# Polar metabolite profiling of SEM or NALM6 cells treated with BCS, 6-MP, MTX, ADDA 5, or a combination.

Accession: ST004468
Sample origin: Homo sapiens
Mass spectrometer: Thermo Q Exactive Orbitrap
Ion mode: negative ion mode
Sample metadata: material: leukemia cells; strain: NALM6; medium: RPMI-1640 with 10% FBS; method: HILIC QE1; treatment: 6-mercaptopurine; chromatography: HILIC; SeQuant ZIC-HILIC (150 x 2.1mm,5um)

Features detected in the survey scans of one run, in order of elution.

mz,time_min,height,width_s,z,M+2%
188.020,6.25,7.2e5,8,-,-
182.046,6.25,7.0e5,26,-,-
291.975,6.25,7.0e5,5,-,-
297.047,6.25,6.7e5,8,-,-
348.031,6.25,6.6e5,6,-,-
199.025,6.25,6.5e5,6,-,-
380.987,6.25,6.5e5,5,-,-
244.008,6.25,6.4e5,5,-,-
593.960,6.25,6.2e5,8,-,-
200.057,6.25,6.2e5,6,-,-
139.051,6.25,6.1e5,13,-,-
187.025,6.25,6.1e5,6,-,-
174.041,6.25,6.0e5,6,-,-
215.068,6.25,5.9e5,6,-,-
333.047,6.25,5.9e5,5,-,-
112.012,6.25,5.8e5,6,-,-
127.040,6.25,5.7e5,26,-,-
360.073,6.25,5.7e5,4,-,-
118.051,6.25,5.5e5,8,-,-
254.016,6.25,5.5e5,8,-,-
245.039,6.25,5.4e5,8,-,-
219.015,6.25,5.3e5,8,-,-
194.046,6.25,5.3e5,26,-,-
216.052,6.25,5.2e5,11,-,-
329.100,6.25,5.0e5,4,-,-
139.004,6.25,5.0e5,13,-,-
254.079,6.25,5.0e5,5,-,-
137.025,6.25,4.7e5,26,-,-
465.071,6.25,4.7e5,4,-,-
116.072,6.25,4.6e5,18,-,-
73.030,6.25,4.6e5,8,-,-
186.087,6.25,4.5e5,8,-,-
272.041,6.25,4.4e5,5,-,-
272.089,6.27,2.2e6,11,1,-
302.052,6.27,1.4e6,7,-,-
428.078,6.27,1.1e6,8,-,-
489.008,6.27,6.6e5,6,1,-
316.068,6.27,6.0e5,16,-,-
283.265,6.27,5.4e5,14,-,-
324.066,6.27,4.6e5,5,-,-
106.041,6.28,7.9e5,37,-,-
144.030,6.28,6.9e5,37,-,-
130.999,6.28,5.7e5,8,-,-
115.040,6.28,5.6e5,26,-,-
125.036,6.28,4.7e5,29,-,-
216.015,6.28,4.5e5,11,-,-
184.025,6.28,4.5e5,8,-,-
131.018,6.31,1.7e6,5,-,-
100.041,6.31,1.3e6,27,-,-
129.031,6.31,7.2e5,27,-,-
242.029,6.33,8.2e5,13,-,-
118.015,6.33,1.8e6,26,-,-
245.972,6.33,1.4e6,8,-,-
98.025,6.33,1.1e6,27,-,-
375.075,6.39,1.1e6,10,1,-
233.048,6.39,6.2e5,6,-,-
406.993,6.39,5.2e5,9,-,-
390.037,6.41,4.2e6,9,-,-
586.993,6.41,2.0e6,10,-,-
461.075,6.41,1.5e6,10,1,-
304.037,6.42,6.2e6,8,-,-
270.008,6.42,5.9e6,4,-,-
335.017,6.42,5.6e6,8,1,-
407.065,6.42,5.2e6,10,-,-
293.052,6.42,5.2e6,8,-,-
206.031,6.42,4.7e6,26,-,-
323.063,6.42,3.6e6,17,-,-
230.067,6.42,2.7e6,7,-,-
257.031,6.42,2.7e6,12,-,-
323.043,6.42,1.9e6,8,-,-
320.044,6.42,1.9e6,8,1,28
259.046,6.42,1.8e6,15,-,-
255.233,6.42,1.6e6,8,1,-
262.057,6.42,1.6e6,16,-,-
229.987,6.42,1.6e6,10,-,-
151.996,6.42,1.4e6,8,-,-
243.051,6.42,1.3e6,10,-,-
276.988,6.42,1.2e6,9,-,-
229.036,6.42,1.2e6,6,-,-
229.977,6.42,1.1e6,3,-,-
234.062,6.42,1.1e6,4,-,-
183.041,6.42,1.1e6,26,-,-
426.938,6.42,1.0e6,7,-,-
319.048,6.42,7.8e5,6,-,-
187.073,6.42,7.8e5,19,-,-
131.035,6.42,7.1e5,27,-,-
294.994,6.42,7.0e5,5,-,-
229.959,6.42,6.8e5,3,-,-
263.023,6.42,6.7e5,11,-,-
380.987,6.42,6.6e5,11,-,-
449.075,6.42,6.5e5,8,-,-
357.095,6.42,6.2e5,10,-,-
193.008,6.42,6.0e5,48,-,-
242.177,6.42,5.6e5,8,-,-
273.977,6.42,5.4e5,11,-,-
332.063,6.42,5.1e5,5,-,-
396.961,6.47,6.8e6,3,-,-
493.065,6.47,6.7e6,3,-,-
335.017,6.47,5.3e6,10,-,-
270.008,6.47,4.8e6,6,1,-
364.991,6.47,4.6e6,10,-,-
403.061,6.47,4.5e6,7,1,-
233.031,6.47,4.2e6,6,1,-
390.050,6.47,3.2e6,7,1,-
409.044,6.47,3.0e6,7,-,-
230.067,6.47,2.6e6,3,-,-
382.064,6.47,2.4e6,7,1,-
259.978,6.47,2.3e6,11,-,-
381.080,6.47,2.1e6,6,-,-
406.044,6.47,2.0e6,10,1,-
307.990,6.47,1.9e6,3,-,-
247.046,6.47,1.6e6,3,-,-
259.046,6.47,1.5e6,10,-,-
364.052,6.47,1.5e6,16,-,-
275.041,6.47,1.4e6,9,-,-
308.982,6.47,1.2e6,3,-,-
304.049,6.47,1.2e6,6,-,-
549.988,6.47,1.2e6,8,-,-
511.076,6.47,1.2e6,4,-,-
275.014,6.47,1.2e6,10,-,-
82.030,6.47,1.1e6,37,-,-
350.073,6.47,9.6e5,7,-,-
222.062,6.47,8.5e5,12,-,-
595.098,6.47,8.1e5,4,-,-
293.177,6.47,8.0e5,3,-,-
492.082,6.47,8.0e5,4,-,-
408.048,6.47,7.8e5,7,-,-
405.048,6.47,7.8e5,8,-,-
319.079,6.47,7.5e5,13,-,-
337.013,6.47,7.4e5,4,-,-
389.054,6.47,7.3e5,8,-,-
247.094,6.47,6.3e5,4,-,-
419.066,6.47,6.2e5,7,-,-
401.057,6.47,6.0e5,8,-,-
286.057,6.47,5.7e5,8,-,-
587.996,6.47,5.6e5,4,-,-
404.045,6.47,5.5e5,5,-,-
289.029,6.47,5.2e5,3,-,-
168.030,6.47,5.1e5,21,-,-
689.026,6.47,5.0e5,10,1,-
197.003,6.47,4.6e5,37,-,-
523.132,6.47,4.6e5,4,-,-
86.025,6.50,1.9e6,26,-,-
161.046,6.50,8.6e5,11,-,-
158.046,6.50,7.2e5,26,-,-
320.063,6.52,4.9e6,10,-,-
327.048,6.52,4.8e6,10,1,-
181.992,6.52,3.0e6,11,-,-
106.996,6.52,3.0e6,21,-,-
138.002,6.52,2.8e6,19,-,-
153.067,6.52,2.6e6,8,-,-
249.044,6.52,2.2e6,8,-,-
123.057,6.52,1.7e6,13,-,-
245.972,6.52,1.1e6,14,-,-
229.977,6.52,1.1e6,12,-,-
346.079,6.52,1.0e6,6,-,-
142.023,6.52,9.9e5,11,-,-
232.055,6.52,8.5e5,9,-,-
790.939,6.52,6.6e5,10,-,-
160.992,6.52,5.9e5,11,-,-
114.020,6.52,5.5e5,39,-,-
243.063,6.52,5.0e5,19,-,-
248.046,6.52,4.9e5,7,-,-
426.938,6.54,1.1e6,14,-,-
182.010,6.55,5.3e6,58,1,-
455.041,6.55,1.5e6,6,1,-
168.013,6.55,9.7e5,37,-,-
122.991,6.55,6.9e5,26,-,-
183.078,6.55,6.5e5,11,-,-
291.009,6.55,5.6e5,14,-,-
198.004,6.55,5.5e5,42,-,-
143.035,6.55,4.5e5,11,-,-
362.085,6.58,6.3e5,6,-,-
408.060,6.58,6.1e5,6,-,-
155.018,6.58,5.2e5,23,-,-
290.100,6.58,4.5e5,6,-,-
162.041,6.63,2.4e6,11,-,-
362.042,6.63,2.1e6,3,-,-
110.025,6.63,2.1e6,39,-,-
153.031,6.63,2.1e6,35,-,-
277.038,6.63,2.0e6,3,-,-
437.075,6.63,2.0e6,3,1,-
330.047,6.63,1.7e6,4,-,-
229.959,6.63,1.6e6,10,-,-
255.233,6.63,1.6e6,15,-,-
195.051,6.63,1.4e6,5,-,-
246.062,6.63,1.4e6,4,-,-
402.992,6.63,1.3e6,4,-,-
378.049,6.63,1.2e6,4,-,-
366.971,6.63,1.2e6,23,-,-
219.051,6.63,1.1e6,10,-,-
170.994,6.63,9.4e5,13,-,-
380.065,6.63,9.3e5,4,-,-
294.084,6.63,9.2e5,4,-,-
362.055,6.63,8.8e5,4,1,-
161.009,6.63,8.7e5,11,-,-
166.015,6.63,8.5e5,26,-,-
377.074,6.63,8.3e5,3,-,-
102.020,6.63,7.8e5,26,-,-
350.054,6.63,7.7e5,3,-,-
464.073,6.63,7.7e5,3,-,-
334.059,6.63,7.6e5,3,-,-
287.053,6.63,7.3e5,11,-,-
172.958,6.63,6.6e5,11,-,-
212.075,6.63,6.5e5,42,-,-
325.998,6.63,6.5e5,3,-,-
81.046,6.63,6.2e5,14,-,-
321.066,6.63,6.2e5,15,-,-
284.042,6.63,6.2e5,3,-,-
263.041,6.63,6.2e5,3,-,-
377.054,6.63,5.2e5,4,-,-
156.030,6.63,5.1e5,26,-,-
393.050,6.63,4.9e5,4,-,-
263.078,6.63,4.9e5,10,-,-
112.041,6.63,4.7e5,10,-,-
436.079,6.63,4.7e5,3,-,-
395.064,6.63,4.6e5,4,-,-
116.983,6.63,4.4e5,11,-,-
185.969,6.63,4.4e5,10,-,-
336.063,6.71,6.5e6,8,-,-
364.991,6.71,4.2e6,3,-,-
339.074,6.71,4.0e6,8,1,-
465.070,6.71,3.7e6,4,-,-
231.051,6.71,3.6e6,3,-,-
381.049,6.71,3.4e6,4,-,-
259.985,6.71,3.2e6,4,-,-
365.054,6.71,2.7e6,8,1,-
316.991,6.71,2.0e6,4,-,-
355.052,6.71,2.0e6,4,1,-
229.959,6.71,1.8e6,6,-,-
255.233,6.71,1.6e6,8,-,-
350.976,6.71,1.5e6,4,-,-
291.084,6.71,1.5e6,17,-,-
467.087,6.71,1.4e6,4,-,-
353.054,6.71,1.3e6,4,1,-
277.057,6.71,1.2e6,4,-,-
367.069,6.71,1.1e6,4,1,-
338.078,6.71,1.0e6,8,-,-
276.988,6.71,1.0e6,4,-,-
318.084,6.71,9.6e5,4,-,-
349.014,6.71,9.3e5,4,1,-
376.051,6.71,9.1e5,4,-,-
403.556,6.71,9.0e5,4,-,-
299.046,6.71,8.9e5,4,-,-
383.065,6.71,8.4e5,4,-,-
353.009,6.71,7.8e5,4,1,-
405.068,6.71,7.8e5,4,-,-
293.177,6.71,7.6e5,3,1,-
275.014,6.71,7.6e5,8,-,-
293.069,6.71,7.3e5,8,-,-
294.084,6.71,7.2e5,3,-,-
348.056,6.71,7.1e5,4,-,-
305.024,6.71,6.9e5,4,-,-
283.265,6.71,6.7e5,8,-,-
333.028,6.71,6.6e5,4,-,-
421.081,6.71,6.3e5,5,-,-
380.053,6.71,6.2e5,8,-,-
258.023,6.71,5.8e5,8,-,-
413.084,6.71,5.7e5,4,-,-
328.014,6.71,5.6e5,4,-,-
229.036,6.71,5.6e5,4,-,-
351.038,6.71,5.4e5,4,-,-
315.034,6.71,5.3e5,4,-,-
352.058,6.71,5.0e5,4,-,-
303.975,6.71,4.6e5,4,-,-
345.075,6.71,4.6e5,11,-,-
364.058,6.71,4.6e5,4,-,-
371.030,6.71,4.6e5,16,-,-
109.041,6.74,3.0e6,21,-,-
308.067,6.76,4.8e6,8,-,-
245.044,6.76,4.5e6,10,1,-
320.998,6.76,4.4e6,11,-,-
211.002,6.76,3.4e6,14,-,-
135.024,6.76,2.0e6,6,-,-
337.049,6.76,1.4e6,11,-,-
121.041,6.76,9.1e5,14,-,-
339.064,6.76,6.7e5,8,-,-
154.981,6.76,6.4e5,8,-,-
217.036,6.76,6.0e5,6,-,-
148.033,6.76,5.4e5,8,-,-
124.988,6.76,4.8e5,8,-,-
291.073,6.76,4.7e5,5,-,-
183.030,6.76,4.7e5,8,-,-
155.018,6.76,4.5e5,24,-,-
174.013,6.79,1.1e6,19,-,-
185.969,6.79,6.3e5,8,-,-
165.035,6.79,6.0e5,6,-,-
396.971,6.79,5.6e5,4,-,-
156.002,6.79,4.7e5,6,-,-
349.039,6.84,3.0e6,3,-,-
365.084,6.84,1.4e6,9,-,-
664.119,6.84,5.0e5,11,-,-
595.110,6.84,4.9e5,11,1,-
377.034,6.84,4.7e5,11,-,-
135.024,6.90,3.7e6,10,-,-
135.026,6.90,2.4e6,10,-,-
323.008,6.90,1.1e6,12,-,-
295.013,6.90,6.8e5,8,-,-
349.040,6.92,3.5e6,5,-,-
259.985,6.92,1.8e6,5,-,-
459.046,6.92,4.9e5,13,-,-
308.067,6.92,6.2e6,4,-,-
263.058,6.92,5.3e6,5,1,-
141.019,6.92,4.5e6,10,-,-
336.063,6.92,4.4e6,5,-,-
321.045,6.92,3.6e6,8,-,-
245.044,6.92,3.3e6,5,-,-
104.007,6.92,3.3e6,19,-,-
339.074,6.92,2.3e6,5,-,-
313.024,6.92,2.2e6,5,1,-
291.053,6.92,2.2e6,5,-,-
369.014,6.92,2.1e6,5,-,-
163.018,6.92,2.1e6,13,-,-
163.032,6.92,2.1e6,18,-,-
229.959,6.92,2.1e6,4,-,-
261.062,6.92,1.9e6,5,-,-
293.050,6.92,1.7e6,5,1,-
163.031,6.92,1.5e6,18,-,-
329.073,6.92,1.4e6,8,-,-
273.073,6.92,1.3e6,5,-,-
163.034,6.92,1.2e6,16,-,-
262.062,6.92,1.1e6,5,-,-
362.042,6.92,1.1e6,3,-,-
126.020,6.92,1.0e6,34,-,-
277.038,6.92,1.0e6,4,-,-
189.052,6.92,9.2e5,8,-,-
185.969,6.92,9.0e5,8,-,-
336.021,6.92,8.8e5,4,-,-
174.953,6.92,8.1e5,5,-,-
351.055,6.92,8.0e5,14,-,-
248.078,6.92,7.6e5,4,-,-
487.041,6.92,7.4e5,9,-,-
103.007,6.92,7.3e5,13,-,-
271.058,6.92,6.9e5,4,-,-
356.111,6.92,6.6e5,5,-,-
226.047,6.92,6.5e5,9,-,-
351.012,6.92,6.4e5,4,-,-
342.021,6.92,6.1e5,5,-,-
428.095,6.92,6.0e5,8,-,-
367.999,6.92,5.4e5,5,-,-
114.020,6.92,5.1e5,24,-,-
299.035,6.92,5.1e5,5,-,-
242.177,6.92,4.8e5,6,-,-
365.013,6.92,4.8e5,9,-,-
394.992,6.92,4.8e5,6,-,-
343.034,6.92,4.7e5,13,-,-
245.031,6.92,4.6e5,6,-,-
117.019,6.95,2.8e6,11,-,-
299.063,6.95,1.5e6,8,-,-
83.014,6.95,9.6e5,11,-,-
105.008,6.95,7.6e5,19,-,-
116.983,6.95,7.6e5,10,-,-
76.970,6.95,6.9e5,8,-,-
271.068,6.95,6.8e5,11,-,-
204.015,6.95,4.6e5,10,-,-
101.025,6.98,5.7e6,22,-,-
133.014,6.98,5.5e6,11,-,-
163.018,6.98,2.3e6,11,-,-
355.052,6.98,2.1e6,8,-,-
85.030,6.98,1.5e6,21,-,-
119.035,6.98,7.6e5,11,-,-
102.020,6.98,7.3e5,10,-,-
114.986,6.98,6.4e5,6,-,-
88.040,6.98,5.1e5,19,-,-
308.067,7.00,6.9e6,3,-,-
106.996,7.00,6.2e6,11,-,-
336.062,7.00,5.4e6,3,-,-
202.036,7.00,4.9e6,22,-,-
363.038,7.00,4.7e6,3,1,-
141.019,7.00,4.0e6,5,-,-
357.058,7.00,4.0e6,3,-,-
250.985,7.00,3.9e6,6,1,7
341.019,7.00,3.8e6,3,1,-
135.025,7.00,3.6e6,6,-,-
364.991,7.00,3.4e6,3,-,-
349.040,7.00,3.1e6,3,1,-
146.018,7.00,3.0e6,5,-,-
431.077,7.00,3.0e6,3,-,-
174.041,7.00,2.8e6,18,-,-
231.051,7.00,2.5e6,3,-,-
229.959,7.00,2.5e6,3,-,-
369.013,7.00,2.5e6,3,-,-
175.025,7.00,2.4e6,6,-,-
313.024,7.00,2.3e6,3,-,-
291.053,7.00,2.3e6,4,1,-
339.074,7.00,2.2e6,3,-,-
198.986,7.00,2.1e6,5,-,-
382.965,7.00,1.9e6,3,1,-
161.009,7.00,1.8e6,8,-,-
151.994,7.00,1.7e6,6,-,-
277.057,7.00,1.7e6,3,-,-
348.057,7.00,1.6e6,3,-,-
365.053,7.00,1.6e6,3,1,-
118.015,7.00,1.5e6,10,-,-
262.063,7.00,1.4e6,4,-,-
247.046,7.00,1.3e6,4,-,-
353.054,7.00,1.3e6,3,1,-
305.033,7.00,1.3e6,3,-,-
684.958,7.00,1.3e6,3,1,23
255.233,7.00,1.3e6,4,-,-
